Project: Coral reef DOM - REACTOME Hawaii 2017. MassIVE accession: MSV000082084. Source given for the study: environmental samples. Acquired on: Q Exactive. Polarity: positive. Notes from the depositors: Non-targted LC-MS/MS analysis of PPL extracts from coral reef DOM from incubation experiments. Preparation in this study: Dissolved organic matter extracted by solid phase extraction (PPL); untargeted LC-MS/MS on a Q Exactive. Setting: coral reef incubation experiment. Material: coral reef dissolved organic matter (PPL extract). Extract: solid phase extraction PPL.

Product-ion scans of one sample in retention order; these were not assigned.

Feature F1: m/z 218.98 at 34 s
84.9598	11
134.9988	4
153.0095	2
162.9938	3
172.9781	2
190.9533	2
190.9887	18
195.9740	4
200.9729	14
218.9837	100

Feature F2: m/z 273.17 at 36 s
90.9767	100
204.9572	13
273.1670	31

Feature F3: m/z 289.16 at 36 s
90.9767	90
220.9348	33
289.1619	100

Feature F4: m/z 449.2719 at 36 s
80.9480	100
82.9450	14
90.9767	11
138.9066	4
196.8651	12
206.8938	14
216.9232	7
254.8235	7
262.9151	5
449.2722	85

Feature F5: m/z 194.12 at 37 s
107.0491	5
121.0648	71
135.0439	5
149.0598	100
151.0754	4
167.0703	18
194.1176	79

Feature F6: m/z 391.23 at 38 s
80.9481	8
149.0234	34
167.0342	3
194.1179	12
211.1119	4
302.1738	4
333.1153	4
346.1641	14
391.2309	100

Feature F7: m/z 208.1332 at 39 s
79.0543	6
91.0542	9
105.0698	39
133.0647	48
151.0753	100
163.0753	16
208.1332	59

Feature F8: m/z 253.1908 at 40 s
105.0698	4
133.0647	11
151.0753	20
163.0753	6
208.1331	100

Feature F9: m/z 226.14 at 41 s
105.0699	10
133.0647	21
149.0597	6
151.0753	51
163.0753	17
181.0860	6
194.1175	15
208.1332	100
226.1434	6

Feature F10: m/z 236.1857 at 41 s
84.0809	6
102.0914	43
120.1019	4
218.1186	3
218.1748	4
236.1852	100

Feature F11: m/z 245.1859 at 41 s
83.0857	4
100.1121	96
117.1386	7
209.1649	24
210.1489	4
227.1755	11
245.1860	100

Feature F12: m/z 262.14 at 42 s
216.9684	100

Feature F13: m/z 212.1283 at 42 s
121.0648	13
133.0647	14
149.0598	41
151.0755	35
163.0755	14
167.0339	26
167.0705	31
180.1019	19
194.1176	100
212.1275	25

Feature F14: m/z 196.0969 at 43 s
133.0283	11
151.0390	62
178.0862	100
196.0967	19

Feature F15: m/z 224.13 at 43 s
179.0344	29
179.0703	100
192.1019	4
206.0812	10
224.1295	11

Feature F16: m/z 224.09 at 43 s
179.0344	26
179.0703	100
192.1017	5
206.0812	8
224.0930	11

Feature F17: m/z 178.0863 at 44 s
105.0334	5
133.0283	11
151.0390	100
172.9425	8
178.0862	20

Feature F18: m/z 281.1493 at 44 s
136.0616	1
208.0968	1
221.1283	2
235.1441	1
236.0921	1
237.1236	1
245.1285	23
263.1034	2
263.1385	23
281.1495	100

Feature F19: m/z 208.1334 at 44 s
79.0544	6
91.0542	9
105.0699	31
133.0648	28
151.0754	100
163.0391	6
163.0754	14
165.0910	7
208.1333	79

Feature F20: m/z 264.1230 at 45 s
84.0446	1
160.1124	3
204.1013	1
218.1170	3
220.1342	2
228.1022	1
246.1119	11
246.1514	2
247.1079	2
264.1232	100

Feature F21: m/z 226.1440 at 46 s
105.0699	9
133.0648	19
151.0755	44
163.0754	16
181.0866	5
208.1334	100
226.1423	5

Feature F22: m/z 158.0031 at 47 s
78.9972	11
97.0076	41
106.9920	49
125.0026	100

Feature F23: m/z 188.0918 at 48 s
82.0653	13
83.0493	34
84.0445	49
85.0286	20
110.0601	20
111.0441	65
126.0550	41
128.0706	100
170.0813	44
188.0918	16

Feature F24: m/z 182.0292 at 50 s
116.9663	14
130.9820	17
144.9976	12
156.9978	6
159.0133	100

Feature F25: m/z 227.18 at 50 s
83.0857	4
100.1121	100
152.0792	6
209.1367	17
209.1650	31

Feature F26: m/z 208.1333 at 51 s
79.0544	5
91.0542	8
105.0699	35
133.0648	31
151.0754	100
163.0754	13
208.1333	50

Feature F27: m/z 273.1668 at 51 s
166.0502	4
196.9597	17
214.9702	10
228.0023	9
242.0176	100
273.1681	41

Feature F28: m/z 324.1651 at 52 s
87.0443	14
88.0757	16
98.0600	19
121.0283	17
130.0863	29
144.1017	17
146.0812	38
160.0969	35
306.1539	69
324.1663	100

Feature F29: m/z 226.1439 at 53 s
105.0699	11
133.0648	18
151.0755	49
163.0754	17
181.0863	5
208.1333	100
226.1430	6

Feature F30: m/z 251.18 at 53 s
135.0804	10
163.0754	100
181.0859	14
206.1176	25

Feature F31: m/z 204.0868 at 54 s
84.0445	66
98.0601	5
126.0550	100
138.0550	21
144.0655	9
168.0657	5
204.0860	9

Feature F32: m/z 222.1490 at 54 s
91.0541	1
98.0601	3
107.0855	11
116.0706	16
118.0864	2
132.0653	2
138.0550	1
178.1230	2
204.1022	1
222.1492	100

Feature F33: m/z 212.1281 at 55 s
121.0648	16
149.0598	51
167.0703	13
194.1176	100
212.1280	8

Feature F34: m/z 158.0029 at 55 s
78.9972	9
97.0076	40
106.9919	48
125.0025	100

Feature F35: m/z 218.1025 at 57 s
84.0445	70
85.0284	34
98.0601	60
126.0550	100
138.0551	44
140.0707	72
144.0659	21
158.0811	28
168.0656	28
200.0919	19

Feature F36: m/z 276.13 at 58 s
125.0948	10
138.0553	6
151.0391	6
170.1486	4
230.9474	33
258.1235	100
276.1313	46

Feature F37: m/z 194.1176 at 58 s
91.0541	2
107.0491	4
121.0648	30
135.0440	30
149.0598	44
151.0753	3
167.0703	8
176.1070	4
194.1176	100

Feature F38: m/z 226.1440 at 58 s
105.0699	10
133.0648	19
151.0754	49
163.0753	16
181.0497	15
181.0868	5
208.0976	28
208.1332	100
226.1424	9

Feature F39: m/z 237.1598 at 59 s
107.0492	16
119.0492	11
131.1179	56
146.0601	34
149.0598	16
164.1070	36
192.1019	100
192.1378	9
219.1134	6
237.1608	34

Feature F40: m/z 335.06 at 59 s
244.9457	19
262.9562	7
290.0032	100

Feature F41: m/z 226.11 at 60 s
105.0699	9
133.0648	17
151.0754	44
163.0390	4
163.0753	17
181.0497	24
181.0868	5
208.0974	48
208.1332	100
226.1077	7

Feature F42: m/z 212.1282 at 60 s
121.0648	16
149.0598	50
167.0340	7
167.0705	11
194.1177	100
212.1283	23

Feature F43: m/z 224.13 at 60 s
179.0345	24
179.0703	100
192.1018	4
224.1278	12

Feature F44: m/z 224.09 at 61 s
179.0345	25
179.0703	100
192.1018	4
224.0923	11

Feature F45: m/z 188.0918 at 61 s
83.0493	24
84.0445	100
85.0285	23
110.0602	17
111.0440	39
126.0550	64
128.0706	75
146.0811	31
170.0814	28
188.0916	38

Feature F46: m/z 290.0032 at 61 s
90.0465	7
199.9609	6
216.9508	28
244.0155	24
244.9458	45
245.0187	100
262.9559	36
290.0031	62

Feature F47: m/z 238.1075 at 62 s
119.0493	5
147.0633	5
179.0702	10
192.1025	4
193.0496	100
193.1060	7
220.0968	5
238.1067	25

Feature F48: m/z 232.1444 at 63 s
107.0491	10
126.1026	87
209.0056	4
232.1450	100

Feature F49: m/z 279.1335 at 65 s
107.0491	17
113.1073	7
127.0391	8
149.0236	21
156.0656	58
173.0922	63
173.1763	14
219.0572	9
261.1234	11
279.1348	100

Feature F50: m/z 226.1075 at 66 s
151.0754	7
163.0390	10
181.0496	39
208.0970	100
208.1315	17
226.1074	8

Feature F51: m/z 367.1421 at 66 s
176.0165	13
177.1150	7
277.0274	100
322.0232	4
322.0853	90
349.1017	4

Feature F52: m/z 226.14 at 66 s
151.0755	7
163.0390	10
181.0496	36
208.0970	100
208.1309	14

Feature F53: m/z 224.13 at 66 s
179.0343	35
179.0703	100
192.1019	5
224.1277	10

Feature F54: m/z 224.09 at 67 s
179.0343	38
179.0703	100
192.1019	5
224.0920	17

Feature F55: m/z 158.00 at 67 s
78.9972	11
97.0076	42
106.9920	48
125.0026	100

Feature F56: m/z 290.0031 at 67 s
90.0465	6
216.9510	49
244.0155	6
244.9457	73
245.0181	30
246.9619	10
262.9562	55
290.0034	100

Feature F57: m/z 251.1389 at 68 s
107.0491	36
117.0910	29
145.0972	62
163.0753	31
164.1072	19
192.1019	14
206.1182	10
206.1541	30
233.0927	10
251.1396	100

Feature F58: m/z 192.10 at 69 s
88.0216	7
119.0492	54
119.9937	74
147.0440	15
149.0598	10
165.0549	37
192.1017	100

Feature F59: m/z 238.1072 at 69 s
119.0493	6
179.0701	13
193.0497	100
220.0972	5
221.1273	4
238.1076	22

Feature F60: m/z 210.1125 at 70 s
119.0491	7
147.0440	6
165.0548	100
192.1020	84
210.1126	27

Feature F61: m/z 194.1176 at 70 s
107.0491	3
121.0649	8
121.9892	2
135.0440	30
149.0599	12
151.0755	8
165.0912	5
170.9734	3
176.1070	4
194.1180	100

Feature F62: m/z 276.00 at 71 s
125.0952	4
126.1022	5
168.1369	5
169.1448	30
170.1489	30
230.9475	100

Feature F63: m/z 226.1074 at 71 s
163.0390	11
181.0497	18
208.0969	100
208.1329	9

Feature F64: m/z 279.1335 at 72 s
107.0491	11
149.0234	24
156.0655	49
157.0863	4
173.0923	53
173.1761	12
219.0573	8
261.0875	5
261.1237	13
279.1350	100

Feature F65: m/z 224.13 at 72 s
179.0343	44
179.0703	100
192.1019	5
206.0810	4
224.1274	12

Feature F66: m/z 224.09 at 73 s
179.0342	48
179.0703	100
192.1019	5
206.0812	4
224.0915	21

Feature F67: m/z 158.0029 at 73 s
78.9972	9
97.0076	43
106.9920	52
125.0026	100

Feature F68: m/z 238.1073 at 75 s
141.0543	4
193.0497	100
220.0970	6
238.1079	24

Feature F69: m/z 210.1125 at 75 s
119.0492	9
147.0441	7
165.0547	99
192.1019	100
210.1125	25

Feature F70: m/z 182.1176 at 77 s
91.0542	4
107.0491	12
119.0491	47
137.0598	17
164.1071	100
182.1171	6

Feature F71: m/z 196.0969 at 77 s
119.0494	5
121.0648	4
133.0285	9
151.0390	66
151.0753	12
164.1070	9
165.0547	5
178.0863	100
196.0964	22

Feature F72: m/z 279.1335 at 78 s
107.0490	7
125.0597	6
149.0235	33
156.0656	33
173.0921	31
173.1761	10
216.1233	8
219.0570	7
261.1232	18
279.1349	100

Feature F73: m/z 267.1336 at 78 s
75.0443	17
117.0911	21
120.0808	9
133.0859	12
194.1178	9
221.1288	8
222.0769	7
222.1124	23
249.1234	21
267.1345	100

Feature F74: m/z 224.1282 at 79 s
179.0342	50
179.0703	100
192.1018	5
206.0813	7
224.1271	11

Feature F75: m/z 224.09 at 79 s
179.0342	56
179.0703	100
192.1019	5
206.0811	7
224.0917	24

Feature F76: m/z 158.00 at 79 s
78.9971	10
97.0076	42
98.0601	5
106.9919	51
125.0025	100

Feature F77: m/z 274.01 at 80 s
228.9495	100
274.0068	56

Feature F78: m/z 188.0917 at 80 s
84.0445	60
86.0601	18
96.0444	16
111.0441	9
114.0550	36
126.0550	62
128.0706	100
146.0812	71
156.0656	38
188.0927	21

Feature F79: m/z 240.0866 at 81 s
89.0597	4
195.0289	54
195.0656	13
195.1222	14
208.1335	4
222.0764	100
222.1104	19
240.0862	23

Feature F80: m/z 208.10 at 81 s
105.0697	7
133.0648	8
151.0754	23
163.0391	100
181.0494	7
184.9698	9
208.0970	60

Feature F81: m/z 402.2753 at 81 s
239.1065	10
251.1073	7
267.1024	15
312.1587	100
314.1744	7
357.2174	46

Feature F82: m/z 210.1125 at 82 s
119.0491	9
147.0440	6
165.0547	100
192.1019	86
210.1125	28

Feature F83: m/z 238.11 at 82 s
135.0442	5
193.0495	100
220.0966	7
238.1064	24

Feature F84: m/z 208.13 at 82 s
105.0698	5
133.0648	6
151.0755	21
163.0390	100
181.0500	5
184.9693	7
208.1335	50

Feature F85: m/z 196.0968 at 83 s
133.0284	10
151.0390	63
151.0748	5
178.0863	100
196.0968	19

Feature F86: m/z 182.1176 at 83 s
91.0541	5
107.0492	16
119.0492	46
137.0598	16
164.1071	100
182.1172	4

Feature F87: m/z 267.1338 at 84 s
75.0443	14
117.0912	13
133.0859	8
194.1185	9
208.0969	7
221.1271	10
222.0778	11
222.1127	30
249.1242	18
267.1348	100

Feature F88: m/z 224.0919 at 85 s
149.0600	4
179.0342	75
179.0703	100
192.1019	5
206.0813	17
224.0920	33

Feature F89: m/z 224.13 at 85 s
179.0342	69
179.0703	100
192.1020	5
206.0812	16
224.1271	13

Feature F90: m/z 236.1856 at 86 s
84.0809	5
102.0914	39
120.1019	4
218.1176	2
218.1751	3
236.1855	100

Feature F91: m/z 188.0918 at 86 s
84.0445	59
86.0601	17
96.0444	15
106.0863	10
114.0550	39
126.0550	67
128.0706	100
146.0812	80
156.0655	37
188.0921	18

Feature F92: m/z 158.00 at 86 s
78.9972	10
97.0076	42
98.0600	5
106.9920	50
125.0026	100

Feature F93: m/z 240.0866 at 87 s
89.0597	11
133.0861	6
195.0289	57
195.0658	8
195.1226	24
222.0764	100
222.1092	14
240.0861	25

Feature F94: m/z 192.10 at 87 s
119.0492	51
119.9938	14
147.0440	15
149.0607	8
160.0871	12
164.1069	2
165.0546	34
174.0909	3
192.1018	100

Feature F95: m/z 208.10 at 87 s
151.0755	9
163.0390	100
208.0969	45

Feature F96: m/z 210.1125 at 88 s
119.0492	9
147.0441	7
151.0390	7
165.0547	68
179.0341	4
192.1020	100
210.1123	22

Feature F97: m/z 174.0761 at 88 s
86.0602	8
88.0758	5
96.0444	12
100.0393	42
114.0550	14
128.0706	40
132.0656	100
142.0500	34
156.0656	13
174.0762	11

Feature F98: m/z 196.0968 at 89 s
133.0284	10
151.0390	63
178.0863	100
196.0969	18

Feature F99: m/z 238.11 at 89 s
193.0496	100
206.0809	4
220.0962	4
238.1065	18

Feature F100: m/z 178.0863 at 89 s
105.0336	5
119.0493	6
133.0284	11
151.0391	100
178.0862	29

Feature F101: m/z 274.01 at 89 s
228.9497	100
274.0070	50

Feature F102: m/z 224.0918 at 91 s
179.0341	100
179.0702	83
206.0813	32
224.0921	43

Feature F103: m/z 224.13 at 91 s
149.0599	4
179.0341	100
179.0702	83
206.0813	31
224.1263	11

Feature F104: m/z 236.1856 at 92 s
84.0809	6
102.0914	42
120.1019	4
218.1751	4
236.1856	100

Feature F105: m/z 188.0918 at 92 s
84.0445	68
86.0601	16
96.0443	16
114.0550	35
126.0550	77
128.0706	100
146.0812	85
156.0655	37
179.1123	10
188.0917	16

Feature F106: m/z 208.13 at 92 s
151.0755	8
163.0391	100
208.1338	15

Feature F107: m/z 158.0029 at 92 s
78.9972	10
97.0076	42
98.0600	6
106.9920	51
125.0025	100

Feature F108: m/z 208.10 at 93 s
151.0756	9
163.0391	100
208.0971	44

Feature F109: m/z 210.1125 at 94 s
119.0492	10
147.0441	6
165.0548	77
179.0340	7
192.1020	100
210.1128	19

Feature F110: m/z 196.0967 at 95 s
133.0284	10
151.0391	64
178.0863	100
196.0969	18

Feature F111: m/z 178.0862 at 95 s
105.0337	4
133.0285	12
151.0391	100
178.0863	19

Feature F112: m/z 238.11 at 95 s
193.0497	100
220.0973	5
238.1067	25

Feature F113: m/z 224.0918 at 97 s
179.0340	100
179.0700	39
206.0812	41
224.0919	41

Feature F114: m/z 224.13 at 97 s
179.0341	100
179.0701	40
206.0813	39

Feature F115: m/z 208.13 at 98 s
151.0755	12
163.0391	100
208.1336	16

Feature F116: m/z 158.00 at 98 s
78.9973	10
97.0077	42
98.0601	5
106.9920	50
125.0026	100

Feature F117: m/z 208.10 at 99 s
105.0698	4
151.0756	11
163.0391	100
208.0970	42

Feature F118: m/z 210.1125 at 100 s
119.0491	8
147.0441	7
165.0547	88
179.0340	7
192.1019	100
210.1129	23
